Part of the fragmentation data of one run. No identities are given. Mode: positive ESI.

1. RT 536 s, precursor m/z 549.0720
strong (>30%): 108.0863 117.0915
medium (5-30%): 87.0436 97.0257 97.0738 99.0809 101.0994 115.0752 115.9638 118.0929 137.1058 157.1226 175.1353 204.1501 209.0804 233.1748 252.2717 265.2724 283.0293 337.1246 546.3689 546.4823

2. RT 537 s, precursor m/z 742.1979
strong (>30%): 117.0917 149.0467 262.2549 281.0536 299.0630 359.0296 562.5173 724.5745
medium (5-30%): 91.0567 108.0874 167.0544 239.0949 300.0663 301.0611 344.9779 355.0708 415.0377 429.0880 503.1110 544.5136 584.5640 725.5684

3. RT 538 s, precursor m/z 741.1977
strong (>30%): 299.0625 300.0656
medium (5-30%): 117.0916 147.0646 149.0451 167.0577 225.0424 239.0929 240.0943 262.2522 281.0546 301.0632 326.9675 341.0189 344.9761 355.0759 359.0273 360.0276 415.0400 429.0928 430.0919 503.1104

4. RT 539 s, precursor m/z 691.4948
strong (>30%): 87.0446 108.0858 115.0748 117.0909 137.1062 175.1360 215.1449 233.1773
medium (5-30%): 81.0315 99.0802 157.1194 166.1305 185.1213 195.1504 195.8001 206.1384 224.1719 291.2199 389.2553 414.3048 447.2982 563.3830

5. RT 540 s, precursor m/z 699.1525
strong (>30%): 380.7501 697.4156
medium (5-30%): 81.0307 117.0911 118.0937 175.1345 215.1448 331.2087 351.2299 380.2402 389.2527 409.2690 438.7871 447.2980 467.3094 496.3355 525.3646 554.3682 563.3667 603.4033 622.4241 697.5734

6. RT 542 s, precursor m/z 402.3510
strong (>30%): 137.0612 177.0921 402.3502
medium (5-30%): 109.0632 136.0527 138.0653 149.0948 150.0677
weak (<5%): 81.0686 108.0605 121.0648 121.1009 123.0443 131.0849 163.0767 178.0938

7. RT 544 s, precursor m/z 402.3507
strong (>30%): 137.0592 402.3511
medium (5-30%): 108.0539 121.0640 123.0423 136.0553 138.0679 150.0694 163.0752 177.0903
weak (<5%): 107.0520 109.0665 111.0737 139.0715 141.0725 143.0838 149.0968 177.0112 305.9439 329.1728 335.8197 352.6827

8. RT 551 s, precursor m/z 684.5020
strong (>30%): 108.0866 117.0913 175.1355
medium (5-30%): 81.0714 87.0429 99.0809 101.0954 109.0886 115.0754 118.0934 137.1074 157.1249 176.1387 233.1769 664.6274 665.6390 682.6289
weak (<5%): 166.1311

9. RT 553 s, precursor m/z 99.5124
strong (>30%): 88.0041 97.0088
medium (5-30%): 79.9979 82.0623

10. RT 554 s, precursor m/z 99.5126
strong (>30%): 97.0095
medium (5-30%): 84.9471 88.0064 89.0029 90.9333 98.0086

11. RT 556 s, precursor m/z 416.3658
strong (>30%): 151.0763 416.3668
medium (5-30%): 122.0725 123.0807 137.0594 150.0695 152.0799 191.1080
weak (<5%): 79.0541

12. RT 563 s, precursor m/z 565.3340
strong (>30%): 264.2713 565.3340
medium (5-30%): 82.0652 119.0784 252.2732 263.2449 265.2633 282.2773 283.2842 284.2862 310.3107 311.3026 327.3474 544.5082 545.5280
weak (<5%): 82.0427 96.0852 107.0686 248.2480 281.1345 514.4938 563.4429

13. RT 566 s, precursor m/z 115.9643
strong (>30%): 115.9644
medium (5-30%): 98.9596

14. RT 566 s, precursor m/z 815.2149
strong (>30%): 239.0959 299.0612 355.0729 356.0742
medium (5-30%): 117.0937 147.0658 149.0445 167.0571 221.0886 225.0410 240.0955 264.2702 265.2722 266.9995 281.0496 285.0073 300.0581 357.0665 359.0308 415.0340 429.0926 813.6362

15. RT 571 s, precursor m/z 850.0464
strong (>30%): 808.0048
medium (5-30%): 81.0692 236.9589 243.9439 245.9397 265.2527 283.2642 284.2664 320.9146 543.9622 563.9779 675.9793 695.9767 808.9955 850.0459
weak (<5%): 79.0554 121.0982 154.1320 249.9007 299.9286 316.9249 549.5302

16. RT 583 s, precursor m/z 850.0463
strong (>30%): 265.2524 808.0032
medium (5-30%): 149.1338 182.9686 195.1436 245.9371 247.2441 264.2736 266.2604 282.2824 283.2679 284.2647 297.9306 300.2892 666.6473 675.9787 684.6575 685.6520 686.6648 809.0007 850.0452
weak (<5%): 547.5095

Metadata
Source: Homo sapiens
Acquired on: maXis
Recent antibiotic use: <1 month
Material: stool
Extract: ethanol extraction
Study: CMI - UVA Fecal Metabolomics 10.11.2018
Repository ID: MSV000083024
